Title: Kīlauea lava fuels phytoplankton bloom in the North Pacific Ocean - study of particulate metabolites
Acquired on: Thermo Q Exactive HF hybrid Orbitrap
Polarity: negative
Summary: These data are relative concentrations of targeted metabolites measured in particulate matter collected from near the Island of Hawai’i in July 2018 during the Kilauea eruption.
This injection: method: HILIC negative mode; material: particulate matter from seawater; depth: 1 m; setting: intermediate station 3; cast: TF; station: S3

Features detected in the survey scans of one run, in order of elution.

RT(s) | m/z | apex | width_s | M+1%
6 | 152.0345 | 3.0e5 | 5 | -
6 | 165.0187 | 2.8e5 | 10 | -
10 | 178.8435 | 1.7e5 | 10 | -
10 | 199.1700 | 1.2e5 | 5 | -
10 | 118.9172 | 9.4e4 | 5 | -
10 | 99.0077 | 6.3e4 | 9 | -
11 | 60.8696 | 3.8e5 | 5 | -
11 | 61.1146 | 3.7e5 | 5 | -
11 | 228.0700 | 3.1e5 | 15 | -
11 | 180.8415 | 1.6e5 | 8 | -
11 | 227.8532 | 1.6e5 | 6 | -
11 | 337.7971 | 1.5e5 | 16 | -
11 | 400.7636 | 1.4e5 | 10 | -
11 | 115.0391 | 1.2e5 | 21 | -
11 | 337.0505 | 9.9e4 | 15 | -
11 | 151.0392 | 8.9e4 | 8 | -
11 | 212.8722 | 6.9e4 | 7 | -
12 | 338.7958 | 1.7e5 | 11 | -
12 | 336.3279 | 1.7e5 | 71 | -
12 | 328.0170 | 1.7e5 | 25 | -
12 | 196.8850 | 1.4e5 | 9 | -
12 | 334.7980 | 1.3e5 | 10 | -
12 | 339.7968 | 1.2e5 | 9 | -
12 | 397.7636 | 1.2e5 | 8 | -
12 | 138.9096 | 9.1e4 | 16 | -
13 | 60.9673 | 1.8e5 | 9 | -
13 | 61.0263 | 1.7e5 | 9 | -
13 | 308.0485 | 1.3e5 | 14 | -
13 | 239.1131 | 5.5e4 | 9 | -
14 | 340.7964 | 2.3e5 | 9 | -
14 | 342.7984 | 7.8e4 | 8 | -
14 | 107.0352 | 2.5e5 | 4 | -
14 | 250.1451 | 1.3e5 | 20 | -
14 | 398.7630 | 1.3e5 | 4 | -
14 | 102.0550 | 1.2e5 | 17 | -
14 | 399.7638 | 8.6e4 | 8 | -
15 | 78.9657 | 6.6e4 | 13 | -
16 | 60.9475 | 1.9e5 | 25 | -
16 | 140.0707 | 6.3e4 | 8 | -
17 | 61.0270 | 1.9e5 | 33 | -
17 | 236.8705 | 1.9e5 | 34 | -
17 | 227.8505 | 1.2e5 | 11 | -
17 | 265.1483 | 8.0e4 | 7 | -
17 | 281.2489 | 7.9e4 | 23 | -
18 | 242.8731 | 1.8e5 | 58 | -
18 | 192.9110 | 1.6e5 | 40 | -
18 | 164.0347 | 1.1e5 | 9 | -
19 | 239.8713 | 2.1e5 | 17 | -
20 | 234.8722 | 2.7e5 | 46 | -
20 | 61.0022 | 2.3e5 | 6 | -
20 | 61.0359 | 1.7e5 | 26 | -
20 | 196.9030 | 1.3e5 | 19 | -
21 | 60.8696 | 3.9e5 | 11 | -
22 | 60.9741 | 1.3e5 | 15 | -
22 | 211.2822 | 5.6e4 | 11 | -
24 | 61.1146 | 3.9e5 | 8 | -
24 | 118.9410 | 9.4e4 | 23 | -
24 | 152.0346 | 7.6e4 | 7 | -
25 | 60.9664 | 2.2e5 | 11 | -
25 | 273.8837 | 9.6e4 | 26 | -
26 | 227.8465 | 1.2e5 | 13 | -
27 | 60.9740 | 1.2e5 | 43 | -
28 | 237.8713 | 2.6e5 | 47 | -
28 | 100.0393 | 5.2e4 | 5 | -
29 | 176.8947 | 6.3e4 | 12 | -
30 | 238.8702 | 2.8e5 | 46 | -
30 | 206.1629 | 7.4e4 | 12 | -
30 | 311.1693 | 6.8e4 | 5 | -
31 | 164.8948 | 6.3e4 | 7 | -
32 | 160.8919 | 1.0e5 | 25 | -
32 | 238.1087 | 7.3e4 | 16 | -
33 | 60.9781 | 1.1e5 | 15 | -
33 | 105.9349 | 5.1e4 | 7 | -
34 | 227.8410 | 1.2e5 | 17 | -
34 | 118.9317 | 7.8e4 | 15 | -
34 | 79.9562 | 7.0e4 | 8 | -
35 | 83.0239 | 3.9e5 | 4 | -
35 | 107.0352 | 2.8e5 | 3 | -
35 | 152.0345 | 1.1e5 | 8 | -
38 | 103.0390 | 2.7e5 | 139 | -
38 | 265.1484 | 7.1e4 | 21 | -
40 | 60.9567 | 2.1e5 | 8 | -
40 | 117.0910 | 6.1e4 | 8 | -
41 | 355.0988 | 9.4e4 | 20 | -
41 | 256.0864 | 7.2e4 | 20 | -
42 | 473.2838 | 9.3e4 | 27 | -
42 | 100.0393 | 6.7e4 | 4 | -
43 | 60.9673 | 2.9e5 | 11 | -
43 | 173.9570 | 8.3e4 | 16 | -
44 | 96.9590 | 2.9e5 | 21 | -
44 | 61.0093 | 1.8e5 | 22 | -
44 | 60.9788 | 1.2e5 | 20 | -
45 | 60.9664 | 3.1e5 | 21 | -
45 | 199.1700 | 1.0e5 | 42 | -
46 | 61.0269 | 2.4e5 | 16 | -
46 | 96.9837 | 1.1e5 | 18 | -
46 | 95.0240 | 9.0e4 | 11 | -
46 | 61.0053 | 8.7e4 | 7 | -
46 | 96.0080 | 7.7e4 | 13 | -
47 | 283.6379 | 1.8e5 | 63 | -
